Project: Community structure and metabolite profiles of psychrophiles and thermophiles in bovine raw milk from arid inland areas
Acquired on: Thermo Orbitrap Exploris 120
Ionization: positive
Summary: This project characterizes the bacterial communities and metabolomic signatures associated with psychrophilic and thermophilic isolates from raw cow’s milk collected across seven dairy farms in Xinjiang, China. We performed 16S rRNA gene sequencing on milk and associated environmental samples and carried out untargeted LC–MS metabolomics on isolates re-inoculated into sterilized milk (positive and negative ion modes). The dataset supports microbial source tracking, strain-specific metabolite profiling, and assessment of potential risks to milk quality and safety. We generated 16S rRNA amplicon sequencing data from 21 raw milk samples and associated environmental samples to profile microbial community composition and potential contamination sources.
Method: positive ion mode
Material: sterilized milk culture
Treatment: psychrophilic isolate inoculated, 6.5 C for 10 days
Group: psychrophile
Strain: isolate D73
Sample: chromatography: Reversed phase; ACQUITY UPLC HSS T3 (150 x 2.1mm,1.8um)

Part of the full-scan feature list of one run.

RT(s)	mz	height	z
48	204.562	1.2e5	-
48	209.050	1.1e5	-
48	729.157	1.1e5	-
48	259.895	1.1e5	-
48	441.053	1.0e5	-
48	120.024	1.0e5	-
48	576.099	1.0e5	-
48	900.205	9.9e4	1
48	525.168	9.8e4	-
48	452.111	9.6e4	1
48	385.093	9.6e4	-
48	541.966	9.0e4	1
48	567.096	8.2e4	-
48	240.052	7.8e4	-
48	277.001	7.2e4	-
48	396.540	7.1e4	-
48	709.197	6.8e4	-
48	419.542	6.8e4	-
48	205.069	6.6e4	-
48	649.220	6.6e4	-
48	167.999	6.5e4	-
48	847.295	6.4e4	-
48	183.050	6.3e4	-
48	178.991	6.3e4	-
48	201.023	6.0e4	-
48	370.356	5.8e4	-
48	213.549	5.7e4	-
48	217.037	5.5e4	-
48	769.194	5.4e4	-
48	215.996	5.2e4	-
48	136.048	5.1e4	-
48	146.962	5.0e4	-
48	108.518	4.9e4	-
48	269.501	4.5e4	-
48	560.115	4.3e4	-
48	174.969	3.7e5	-
48	290.085	3.3e5	-
48	199.025	3.2e5	2
48	200.044	3.0e5	-
48	505.177	2.9e5	1
48	220.558	2.7e5	2
48	405.051	2.7e5	-
48	163.060	2.5e5	-
48	466.154	2.5e5	-
48	702.267	2.3e5	1
48	667.230	2.3e5	1
48	289.057	1.5e5	-
48	369.086	1.5e5	2
48	456.057	1.3e5	-
48	208.031	1.3e5	-
48	567.598	1.3e5	2
48	126.022	1.3e5	-
48	711.697	1.3e5	-
48	704.214	1.3e5	-
48	282.911	1.2e5	-
48	883.258	1.1e5	-
48	101.509	1.1e5	-
48	306.059	1.1e5	-
48	232.066	1.0e5	-
48	483.188	9.2e4	-
48	378.025	9.0e4	-
48	736.157	8.8e4	-
48	203.053	8.7e4	-
48	209.031	8.6e4	-
48	738.655	8.0e4	-
48	156.991	8.0e4	-
48	258.006	7.6e4	-
48	111.522	7.5e4	-
48	399.044	6.7e4	-
48	540.144	6.4e4	2
48	101.011	6.2e4	-
48	354.286	6.0e4	-
48	432.172	5.7e4	-
48	468.139	5.6e4	-
48	201.973	5.4e4	-
48	146.982	5.3e4	-
48	133.975	5.2e4	-
48	157.974	4.8e4	-
48	435.067	4.6e4	-
48	275.993	3.8e5	-
48	137.988	3.1e5	-
48	112.018	2.9e5	-
48	131.974	2.7e5	-
48	372.082	2.6e5	2
48	218.541	2.4e5	-
48	233.983	2.3e5	-
48	492.024	1.8e5	1
48	276.017	1.5e5	-
48	155.975	1.5e5	-
48	281.071	1.3e5	-
48	394.040	1.3e5	-
48	169.978	1.0e5	-
48	289.092	9.6e4	-
48	226.955	8.6e4	-
48	277.090	8.0e4	-
48	413.087	7.6e4	-
48	294.004	7.4e4	-
48	193.989	6.8e4	-
48	455.073	6.8e4	-
48	148.019	6.7e4	-
48	118.528	6.4e4	-
48	384.151	6.0e4	-
48	257.983	5.9e4	-
48	216.980	5.7e4	-
48	227.983	5.6e4	-
48	463.070	5.5e4	-
48	111.519	5.4e4	-
48	217.960	5.3e4	-
48	109.029	5.3e4	-
48	297.243	5.2e4	-
48	158.986	5.0e4	-
48	288.075	4.6e4	-
48	215.972	4.5e4	-
48	392.042	4.3e4	-
48	154.990	4.4e5	-
48	222.113	2.7e5	1
48	225.132	2.4e5	-
48	254.950	2.1e5	-
48	132.077	1.8e5	-
48	159.077	1.6e5	-
48	159.965	1.6e5	-
48	167.978	1.2e5	-
48	208.944	9.4e4	-
48	176.014	7.0e4	-
48	198.001	6.8e4	-
48	483.029	6.5e4	-
48	143.082	5.7e4	-
48	271.082	5.5e4	-
48	207.986	5.2e4	-
48	213.923	5.0e4	-
49	116.071	3.5e5	-
49	427.077	3.4e5	1
49	173.092	3.2e5	-
49	775.136	2.1e5	-
49	136.062	1.8e5	-
49	774.129	1.1e5	-
49	168.066	1.1e5	-
49	777.134	1.0e5	-
49	138.055	6.9e4	-
49	294.863	5.4e4	-
49	283.264	5.2e4	-
49	189.124	5.2e4	-
49	148.097	4.3e4	-
49	432.012	3.9e5	-
49	437.017	1.2e5	-
49	423.065	1.2e5	-
49	434.008	8.2e4	-
49	469.986	6.4e4	-
49	431.025	6.3e4	-
49	102.055	5.7e4	-
49	455.002	5.7e4	-
49	425.062	5.0e4	-
49	417.048	4.9e4	-
49	146.081	4.9e4	-
49	176.128	4.6e4	-
49	186.076	4.3e4	-
49	467.989	9.5e4	-
49	204.087	8.4e4	-
49	126.055	7.6e4	-
50	174.957	2.0e5	-
50	133.927	1.9e5	-
50	176.928	1.7e5	-
50	148.933	1.1e5	-
50	170.961	9.0e4	-
50	175.955	6.6e4	-
50	129.935	5.1e4	-
50	133.930	1.0e5	-
50	184.064	8.4e4	-
50	151.941	6.8e4	-
50	178.950	5.8e4	-
50	176.953	1.5e5	-
50	144.102	1.3e5	-
50	194.139	7.4e4	-
50	304.798	4.6e4	-
50	191.972	7.7e4	-
50	168.940	6.1e4	-
50	181.943	5.6e4	-
50	139.050	4.4e4	-
51	178.123	2.8e5	1
51	189.959	2.6e5	-
51	151.938	1.8e5	1
51	166.943	2.0e5	-
51	191.957	9.6e4	-
51	207.926	6.0e4	-
51	178.925	5.6e4	-
51	302.801	5.1e4	-
51	139.043	4.6e4	-
51	113.035	7.5e4	-
51	194.938	5.5e4	-
51	682.178	4.5e4	-
52	174.149	7.7e4	-
52	130.123	6.5e4	-
52	153.998	6.1e4	-
52	521.336	3.5e5	1
52	242.175	3.2e5	3
52	102.091	2.1e5	-
52	384.773	1.1e5	2
52	441.333	1.1e5	1
52	352.124	9.0e4	-
52	593.159	7.7e4	-
52	667.177	7.2e4	-
52	284.834	5.8e4	-
52	668.178	5.5e4	-
52	385.345	5.5e4	-
52	208.155	5.0e4	-
52	206.175	4.9e4	-
52	144.998	4.3e4	-
52	256.851	3.2e5	3
52	265.197	2.2e5	2
52	293.191	2.1e5	2
52	124.087	1.7e5	-
52	362.759	1.3e5	2
52	548.355	1.1e5	1
52	166.098	1.1e5	-
52	156.138	1.0e5	-
52	334.114	9.9e4	-
52	218.175	6.1e4	-
52	268.105	5.3e4	-
52	283.176	4.9e4	-
52	182.081	4.8e4	-
52	137.046	4.6e4	-
52	247.167	4.2e5	1
52	203.178	2.0e5	-
52	122.097	1.9e5	-
52	315.205	1.0e5	2
52	180.959	1.0e5	-
52	208.134	9.8e4	-
52	244.192	9.2e4	-
52	108.081	6.6e4	-
52	316.103	4.9e4	-
53	302.197	2.5e5	1
53	125.986	2.4e5	-
53	130.050	2.3e5	-
53	165.114	1.1e5	-
53	200.165	1.0e5	-
53	376.125	8.9e4	-
53	264.189	6.6e4	2
53	172.170	5.6e4	-
53	394.135	2.1e5	1
53	303.884	9.7e4	-
53	199.157	9.4e4	-
53	203.975	8.2e4	-
53	324.853	5.7e4	-
53	104.071	4.6e4	-
53	358.114	4.6e4	-
53	295.853	4.3e4	-
53	145.097	8.3e4	-
53	143.034	6.6e4	-
53	252.160	5.3e4	-
53	173.977	4.7e4	-
53	648.198	4.4e4	-
54	110.020	2.6e5	-
54	346.223	1.7e5	1
54	162.949	6.6e4	-
54	594.159	4.9e4	-
54	519.140	4.8e4	-
54	308.879	4.7e4	-
54	170.982	2.6e5	-
54	173.079	1.2e5	-
54	293.856	1.0e5	-
54	131.951	7.0e4	-
54	294.863	6.5e4	-
54	149.956	4.8e4	-
54	151.097	7.3e4	-
54	236.128	4.4e4	-
55	192.139	2.2e5	-
55	300.199	5.2e4	2
56	111.020	4.0e5	-
56	184.003	1.8e5	-
56	125.986	1.6e5	-
56	110.020	4.0e5	-
56	160.987	1.2e5	-
56	142.977	1.1e5	-
57	176.960	2.1e5	-
57	324.218	5.9e4	-
57	203.971	1.4e5	-
57	178.960	7.3e4	-
57	197.980	4.6e4	-
57	158.949	1.8e5	-
57	189.967	1.0e5	-
58	186.993	8.1e4	-
58	146.981	7.0e4	-
58	118.528	5.6e4	-
58	102.013	5.5e4	-
58	134.039	6.5e4	-
58	128.987	4.6e4	-
58	140.996	1.5e5	-
58	145.990	9.8e4	-
58	158.998	7.1e4	-
59	127.980	2.5e5	1
59	125.986	1.6e5	-
59	168.983	1.3e5	-
59	101.509	9.6e4	-
59	142.991	5.3e4	-
59	140.988	5.0e4	-
59	177.009	5.5e4	-
59	102.013	5.0e4	-
59	112.018	2.5e5	-
60	139.988	1.6e5	-
60	173.981	1.6e5	-
60	144.982	2.9e5	-
60	120.024	1.6e5	-
60	186.009	9.5e4	-
60	162.993	9.8e4	-
60	111.519	5.4e4	-
61	190.988	3.9e5	1
61	112.018	2.4e5	-
61	143.040	1.5e5	-
61	115.964	1.5e5	-
61	125.986	1.7e5	-
61	214.004	1.5e5	-
61	159.013	2.0e5	-
61	183.029	5.7e4	-
61	180.034	7.8e4	-
62	181.033	8.1e4	-
62	110.522	5.7e4	-
62	115.964	1.8e5	-
63	125.986	1.6e5	-
63	100.011	1.2e5	-
63	100.014	9.9e4	-
63	166.018	5.6e4	-
63	193.989	5.3e4	-
63	142.967	4.3e5	-
63	111.969	1.6e5	-
63	144.998	1.5e5	-
63	102.013	5.5e4	-
63	173.977	4.7e4	-
63	124.956	5.3e4	-
63	167.018	5.1e4	-
64	196.009	1.4e5	-
64	684.204	8.2e4	-
64	154.982	5.3e4	-
65	172.993	1.4e5	-
65	146.962	7.0e4	-
65	149.961	4.8e4	-
65	178.123	8.8e4	-
65	275.889	8.5e4	-
66	131.974	2.9e5	-
66	259.895	1.1e5	-
66	176.014	9.4e4	-
66	125.986	1.8e5	-
66	276.897	1.5e5	-
66	112.976	4.8e4	-
67	304.892	1.3e5	-
67	124.087	3.3e5	-
67	241.884	1.3e5	-
67	139.963	1.3e5	-
67	186.981	1.1e5	-
67	161.970	8.4e4	-
67	306.893	5.0e4	-
67	184.986	2.5e5	-
67	115.964	2.2e5	-
67	303.884	1.7e5	-
67	282.911	1.2e5	-
67	182.962	1.0e5	-
67	123.055	5.0e4	-
67	135.946	4.6e4	-
67	145.955	4.4e4	-
67	371.316	8.4e4	-
67	230.983	7.6e4	-
67	163.941	7.4e4	-
67	201.973	4.8e4	-
68	200.973	4.5e5	-
68	128.951	2.8e5	-
68	130.050	2.5e5	-
68	334.114	1.7e5	1
68	521.336	1.6e5	1
68	352.125	1.4e5	1
68	124.039	1.2e5	-
68	160.972	9.3e4	-
68	155.975	8.4e4	-
68	166.098	7.9e4	-
68	163.123	7.8e4	-
68	238.144	7.2e4	-
68	220.003	5.7e4	-
68	385.345	4.9e4	-
68	163.973	4.9e4	-
68	165.114	4.8e4	-
68	286.718	4.7e4	-
68	137.046	4.5e4	-
68	102.128	4.4e4	-
68	158.154	3.7e5	1
68	173.079	3.6e5	1
68	247.167	2.9e5	1
68	151.097	2.7e5	-
68	222.113	2.6e5	1
68	164.972	2.1e5	-
68	145.097	2.0e5	-
68	140.987	1.7e5	-
68	156.139	1.4e5	-
68	268.104	1.3e5	-
68	125.071	1.1e5	-
68	252.160	1.0e5	-
68	117.960	9.9e4	-
68	143.959	9.9e4	-
68	205.999	9.8e4	-
68	180.102	9.6e4	-
68	108.081	8.2e4	-
68	252.110	7.7e4	-
68	203.998	7.5e4	-
